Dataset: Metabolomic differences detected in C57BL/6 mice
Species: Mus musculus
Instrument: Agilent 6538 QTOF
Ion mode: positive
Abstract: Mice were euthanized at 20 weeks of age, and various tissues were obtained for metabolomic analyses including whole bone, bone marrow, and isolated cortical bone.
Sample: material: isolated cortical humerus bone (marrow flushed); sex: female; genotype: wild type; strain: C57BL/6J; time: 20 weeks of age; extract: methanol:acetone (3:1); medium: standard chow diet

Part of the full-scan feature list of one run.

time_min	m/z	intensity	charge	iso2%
22.73	955.758	1.3e3	-	-
22.75	530.855	3.2e3	-	-
22.75	693.843	3.2e3	-	-
22.75	546.823	2.2e3	-	-
22.75	149.110	2.1e3	-	-
22.75	342.862	1.5e3	-	-
22.75	996.731	1.3e3	-	-
22.75	1033.776	1.2e3	-	-
22.75	1201.703	1.1e3	-	-
22.78	298.340	2.4e3	-	-
22.78	845.789	2.2e3	-	-
22.78	862.780	1.8e3	1	-
22.78	231.058	1.8e3	-	-
22.78	149.115	1.8e3	-	-
22.78	353.910	1.5e3	-	-
22.78	326.889	1.4e3	-	-
22.78	930.774	1.2e3	-	-
22.78	464.885	1.2e3	-	-
22.80	104.104	7.9e3	-	-
22.80	625.863	2.6e3	-	-
22.80	354.892	2.6e3	-	-
22.80	462.862	2.0e3	-	-
22.80	111.091	1.9e3	-	-
22.80	412.851	1.8e3	-	-
22.80	1049.757	1.6e3	-	-
22.82	719.843	3.4e3	-	-
22.82	761.829	2.4e3	-	-
22.82	522.586	1.9e3	-	-
22.82	708.810	1.6e3	-	-
22.82	903.747	1.2e3	-	-
22.82	1064.720	1.2e3	-	-
22.84	116.102	3.2e3	-	-
22.84	394.883	2.0e3	-	-
22.84	912.771	1.9e3	-	-
22.84	233.072	1.5e3	-	-
22.84	1116.735	1.4e3	1	-
22.84	710.839	1.4e3	-	-
22.84	939.792	1.4e3	-	-
22.84	940.804	1.3e3	-	-
22.84	1024.730	1.3e3	-	-
22.84	1226.694	1.3e3	-	-
22.84	1152.758	1.2e3	-	-
22.87	472.898	8.3e3	-	-
22.87	489.882	2.8e3	-	-
22.87	871.791	1.5e3	-	-
22.87	650.852	1.5e3	-	-
22.87	397.285	1.1e3	-	-
22.89	530.847	2.9e3	-	-
22.89	1074.749	2.0e3	-	-
22.89	228.954	2.0e3	-	-
22.89	860.746	1.8e3	-	-
22.89	684.795	1.8e3	-	-
22.89	1048.745	1.7e3	-	-
22.89	616.804	1.7e3	-	-
22.89	169.168	1.6e3	-	-
22.89	981.762	1.6e3	1	-
22.89	1090.721	1.6e3	1	84
22.89	1127.767	1.4e3	-	-
22.89	668.826	1.3e3	-	-
22.89	165.135	1.2e3	-	-
22.91	404.912	6.9e3	-	-
22.91	651.855	2.7e3	-	-
22.91	954.745	2.0e3	-	-
22.91	703.865	1.9e3	-	-
22.91	1022.734	1.7e3	-	-
22.91	776.800	1.6e3	-	-
22.91	303.135	1.6e3	-	-
22.91	928.735	1.6e3	-	-
22.91	1142.737	1.6e3	-	-
22.91	1185.728	1.4e3	-	-
22.94	166.133	6.0e3	-	-
22.94	786.826	2.4e3	-	-
22.94	734.812	2.3e3	-	-
22.94	1126.771	1.2e3	-	-
22.96	598.842	4.5e3	-	-
22.96	666.822	3.0e3	-	-
22.96	752.785	1.9e3	-	-
22.96	198.993	1.4e3	-	-
22.96	971.729	1.3e3	-	-
22.96	148.932	1.2e3	-	-
22.96	1362.661	1.1e3	-	-
22.98	215.119	2.8e3	-	-
22.98	252.959	2.0e3	-	-
22.98	1160.707	1.5e3	-	-
22.98	588.807	1.2e3	-	-
23.00	289.119	3.5e3	-	-
23.00	332.325	2.1e3	-	-
23.00	776.790	1.9e3	-	-
23.00	153.116	1.7e3	-	-
23.00	1195.748	1.3e3	-	-
23.00	242.277	1.3e3	-	-
23.00	385.287	1.3e3	-	-
23.00	1372.685	1.2e3	-	-
23.03	352.890	6.9e3	-	-
23.03	462.870	2.1e3	-	-
23.03	160.031	2.0e3	-	-
23.03	191.024	1.6e3	-	-
23.03	480.834	1.4e3	-	-
23.05	886.762	2.4e3	-	-
23.05	231.053	1.7e3	-	-
23.05	982.763	1.2e3	-	-
23.05	180.147	1.1e3	-	-
23.07	422.875	3.8e3	-	-
23.07	682.794	2.9e3	-	-
23.07	530.855	2.7e3	-	-
23.07	750.783	2.7e3	-	-
23.07	897.806	1.7e3	-	-
23.07	505.852	1.6e3	-	-
23.07	609.871	1.4e3	-	-
23.07	169.168	1.4e3	-	-
23.07	291.110	1.3e3	-	-
23.07	447.283	1.3e3	-	-
23.09	540.887	7.6e3	-	-
23.09	139.100	6.2e3	-	-
23.09	818.770	2.3e3	-	-
23.09	259.114	1.7e3	-	-
23.09	761.820	1.7e3	-	-
23.09	720.879	1.2e3	-	-
23.12	996.721	1.8e3	-	-
23.12	189.134	1.3e3	-	-
23.14	163.130	1.5e3	-	-
23.14	165.009	1.3e3	-	-
23.14	1024.732	1.2e3	-	-
23.16	106.955	2.7e3	-	-
23.16	844.784	1.8e3	-	-
23.16	980.760	1.8e3	-	-
23.16	291.116	1.6e3	-	-
23.16	956.743	1.5e3	-	-
23.16	1064.721	1.2e3	-	-
23.16	399.305	1.2e3	-	-
23.16	939.792	1.2e3	-	-
23.19	368.423	2.4e3	-	-
23.19	804.838	2.0e3	-	-
23.19	240.230	1.8e3	-	-
23.19	369.258	1.3e3	-	-
23.21	718.845	2.3e3	-	-
23.21	121.964	1.8e3	-	-
23.21	188.141	1.3e3	-	-
23.21	803.813	1.2e3	-	-
23.23	709.819	1.8e3	-	-
23.23	635.874	1.7e3	-	-
23.23	557.874	1.6e3	-	-
23.23	888.755	1.6e3	-	-
23.25	162.992	4.4e3	-	-
23.25	490.861	2.6e3	-	-
23.25	282.271	2.0e3	-	-
23.25	777.808	1.6e3	-	-
23.28	176.141	4.5e3	-	-
23.28	116.106	3.2e3	-	-
23.28	938.769	2.9e3	-	-
23.28	870.783	2.8e3	-	-
23.28	109.081	2.1e3	-	-
23.28	708.800	1.8e3	-	-
23.28	736.849	1.5e3	-	-
23.28	1049.749	1.4e3	-	-
23.28	1374.686	1.2e3	-	-
23.30	558.852	2.8e3	-	-
23.30	368.417	1.9e3	-	-
23.30	199.125	1.4e3	-	-
23.30	242.283	1.3e3	-	-
23.30	1304.698	1.3e3	-	-
23.30	1346.687	1.1e3	-	-
23.32	694.824	3.3e3	-	-
23.32	1168.734	2.7e3	1	-
23.32	354.892	2.5e3	-	-
23.32	990.789	2.4e3	-	-
23.32	1158.707	1.6e3	-	-
23.34	760.812	8.0e3	-	-
23.34	488.867	7.1e3	-	-
23.34	802.797	2.4e3	-	-
23.34	149.110	2.0e3	-	-
23.34	190.155	1.3e3	-	-
23.34	928.726	1.1e3	-	-
23.34	177.144	1.1e3	-	-
23.37	761.829	1.9e3	-	-
23.37	1220.751	1.7e3	-	-
23.37	792.749	1.6e3	-	-
23.37	732.862	1.6e3	-	-
23.37	1144.766	1.3e3	-	-
23.37	745.845	1.3e3	-	-
23.37	463.296	1.2e3	-	-
23.39	540.887	8.5e3	-	-
23.39	762.809	3.7e3	-	-
23.39	567.882	2.2e3	-	-
23.39	940.805	1.9e3	-	-
23.39	1278.704	1.3e3	-	-
23.41	556.856	7.7e3	-	-
23.41	1006.759	2.6e3	-	-
23.41	499.901	1.7e3	-	-
23.41	1304.709	1.6e3	1	59
23.41	609.871	1.5e3	-	-
23.41	965.785	1.5e3	-	-
23.41	406.944	1.5e3	-	-
23.41	924.820	1.2e3	-	-
23.43	854.817	2.6e3	-	-
23.43	1008.782	2.0e3	-	-
23.43	1034.760	1.8e3	-	-
23.43	1102.745	1.8e3	-	-
23.43	956.754	1.3e3	-	-
23.43	1117.740	1.3e3	-	-
23.43	548.818	1.3e3	-	-
23.43	1116.723	1.3e3	-	-
23.43	792.758	1.2e3	-	-
23.46	744.848	6.0e3	-	-
23.46	139.104	5.7e3	-	-
23.46	830.796	2.7e3	-	-
23.46	1074.743	2.1e3	-	-
23.46	829.814	1.7e3	-	-
23.46	1170.739	1.5e3	-	-
23.46	1210.715	1.5e3	1	64
23.46	462.862	1.5e3	-	-
23.46	596.894	1.4e3	-	-
23.46	1288.740	1.4e3	-	-
23.46	240.171	1.3e3	-	-
23.48	336.925	8.7e3	-	-
23.48	1178.760	4.1e3	-	-
23.48	228.954	2.5e3	-	-
23.48	1152.764	2.4e3	-	-
23.48	966.773	2.2e3	-	-
23.48	490.868	2.1e3	-	-
23.48	1058.775	2.0e3	1	-
23.48	736.849	1.6e3	-	-
23.48	392.930	1.5e3	-	-
23.48	557.866	1.5e3	-	-
23.48	1194.752	1.3e3	1	-
23.48	992.815	1.3e3	-	-
23.48	1033.782	1.2e3	-	-
23.48	616.804	1.1e3	-	-
23.50	692.827	8.4e3	-	-
23.50	651.855	3.0e3	-	-
23.50	1016.790	2.8e3	-	-
23.50	431.913	2.7e3	-	-
23.50	750.783	2.1e3	-	-
23.50	872.820	2.0e3	-	-
23.50	1076.776	1.5e3	-	-
23.50	306.158	1.4e3	-	-
23.50	267.113	1.3e3	-	-
23.50	1238.719	1.3e3	-	-
23.50	1064.711	1.3e3	-	-
23.53	624.837	7.7e3	-	-
23.53	1042.790	7.1e3	-	-
23.53	896.787	5.8e3	-	-
23.53	964.773	4.5e3	-	-
23.53	991.792	2.1e3	-	-
23.53	174.143	1.4e3	-	-
23.53	677.859	1.3e3	-	-
23.53	1144.749	1.3e3	-	-
23.53	976.806	1.3e3	-	-
23.53	840.833	1.3e3	-	-
23.55	744.839	6.3e3	1	-
23.55	1032.762	4.2e3	-	-
23.55	437.183	2.9e3	-	-
23.55	163.130	2.0e3	-	-
23.55	1142.729	2.0e3	-	-
23.55	610.902	1.8e3	-	-
23.55	800.848	1.7e3	-	-
23.55	936.816	1.5e3	-	-
23.55	1194.738	1.4e3	1	-
23.55	1111.778	1.3e3	1	-
23.55	888.755	1.3e3	-	-
23.55	1450.707	1.3e3	-	-
23.55	1018.830	1.2e3	-	-
23.57	974.801	8.0e3	-	-
23.57	1246.747	3.1e3	1	-
23.57	1236.721	2.8e3	1	-
23.57	626.838	2.6e3	-	-
23.57	898.786	2.5e3	-	-
23.57	1127.764	2.1e3	-	-
23.57	159.965	2.1e3	-	-
23.57	343.216	1.7e3	-	-
23.57	168.151	1.4e3	-	-
23.57	600.835	1.2e3	-	-
23.59	828.802	6.3e3	-	-
23.59	1100.748	3.8e3	-	-
23.59	880.816	3.5e3	-	-
23.59	839.831	2.6e3	-	-
23.59	706.580	1.6e3	-	-
23.59	413.261	1.2e3	-	-
23.62	1110.776	5.3e3	-	-
23.62	812.830	3.6e3	-	-
23.62	948.806	3.5e3	-	-
23.62	1314.734	2.4e3	-	-
23.62	1084.778	2.1e3	-	-
23.62	268.257	2.1e3	-	-
23.62	1372.691	1.9e3	-	-
23.62	709.810	1.6e3	-	-
23.62	774.872	1.4e3	-	-
23.62	1033.765	1.4e3	-	-
23.62	113.105	1.3e3	-	-
23.62	736.840	1.2e3	-	-
23.62	652.894	1.2e3	-	-
23.62	421.896	1.2e3	-	-
23.64	162.996	4.8e3	-	-
23.64	259.114	2.4e3	-	-
23.64	296.289	2.0e3	-	-
23.64	1126.756	1.7e3	-	-
23.64	1382.720	1.7e3	-	-
23.64	434.939	1.2e3	-	-
23.64	930.773	1.2e3	-	-
23.66	120.983	6.4e3	-	-
23.66	228.949	2.1e3	-	-
23.68	410.847	1.8e3	-	-
23.68	897.797	1.8e3	-	-
23.68	1043.792	1.4e3	1	-
23.68	1086.811	1.4e3	-	-
23.68	1179.765	1.4e3	-	-
23.68	355.279	1.4e3	-	-
23.68	638.903	1.3e3	-	-
23.71	502.931	1.5e3	-	-
23.71	447.283	1.2e3	-	-
23.71	174.143	1.2e3	-	-
23.73	907.818	2.1e3	1	-
23.73	829.804	1.5e3	-	-
23.73	242.283	1.5e3	-	-
23.73	315.187	1.4e3	-	-
23.75	676.854	8.2e3	-	-
23.75	922.801	2.4e3	-	-
23.75	303.135	1.8e3	-	-
23.75	678.892	1.7e3	-	-
23.75	882.854	1.4e3	-	-
23.78	499.901	2.0e3	-	-
23.78	282.271	1.9e3	-	-
23.78	682.803	1.7e3	-	-
23.78	777.808	1.3e3	-	-
23.80	437.190	3.6e3	-	-
23.80	651.855	2.3e3	-	-
23.80	268.262	2.0e3	-	-
23.80	252.965	1.8e3	-	-
23.80	259.108	1.5e3	-	-
23.80	664.874	1.3e3	-	-
23.80	432.911	1.3e3	-	-
23.82	146.978	3.4e3	-	-
23.82	213.144	2.6e3	-	-
23.82	369.258	1.7e3	-	-
23.82	1102.741	1.2e3	-	-
23.82	446.886	1.2e3	-	-
23.84	800.848	1.6e3	-	-
23.84	188.141	1.2e3	-	-
23.87	337.097	1.6e3	-	-
23.89	762.809	2.6e3	-	-
23.89	693.843	1.7e3	-	-
23.89	238.949	1.2e3	-	-
23.89	956.739	1.2e3	-	-
23.91	703.855	2.6e3	-	-
23.91	149.115	2.3e3	-	-
23.91	399.305	1.8e3	-	-
23.91	596.894	1.6e3	-	-
23.91	557.866	1.4e3	-	-
23.91	1008.794	1.2e3	-	-
23.93	530.847	1.8e3	-	-
23.93	168.156	1.6e3	-	-
23.93	108.903	1.4e3	-	-
23.93	752.785	1.4e3	-	-
23.93	119.123	1.3e3	-	-
23.96	120.983	6.3e3	-	-
23.96	254.244	2.5e3	-	-
23.96	368.417	2.2e3	-	-
23.96	732.871	1.5e3	-	-
23.96	682.794	1.4e3	-	-
23.96	928.727	1.2e3	-	-
23.96	1169.754	1.1e3	-	-
23.98	228.949	1.6e3	-	-
23.98	252.959	1.6e3	-	-
23.98	625.863	1.5e3	-	-
23.98	761.820	1.5e3	-	-
24.00	830.796	2.1e3	-	-
24.00	354.886	2.0e3	-	-
24.00	666.822	1.9e3	-	-
24.00	453.164	1.6e3	-	-
24.00	499.894	1.5e3	-	-
24.00	462.862	1.3e3	-	-
24.03	116.106	3.1e3	-	-
24.03	610.910	1.4e3	-	-
24.05	507.324	1.5e3	-	-
24.07	447.290	1.3e3	-	-
24.07	541.890	1.3e3	-	-
24.09	111.088	3.0e3	-	-
24.09	252.965	2.7e3	-	-
24.09	268.257	2.2e3	-	-
24.09	231.053	2.2e3	-	-
24.09	215.124	1.7e3	-	-
24.09	478.838	1.4e3	-	-
24.09	845.786	1.2e3	-	-
24.12	107.965	6.2e3	-	-
24.12	732.862	1.5e3	-	-
24.12	165.135	1.2e3	-	-
24.12	378.897	1.2e3	-	-
24.14	162.992	5.5e3	-	-
24.14	298.971	3.8e3	-	-
24.14	257.097	1.2e3	-	-
24.16	231.058	2.3e3	-	-
24.16	282.271	1.5e3	-	-
24.16	502.923	1.3e3	-	-
24.16	267.113	1.2e3	-	-
24.18	269.991	2.8e3	-	-
24.18	762.818	1.5e3	-	-
24.18	172.089	1.3e3	-	-
24.21	116.102	2.2e3	-	-
24.21	651.864	2.1e3	-	-
24.21	664.874	1.7e3	-	-
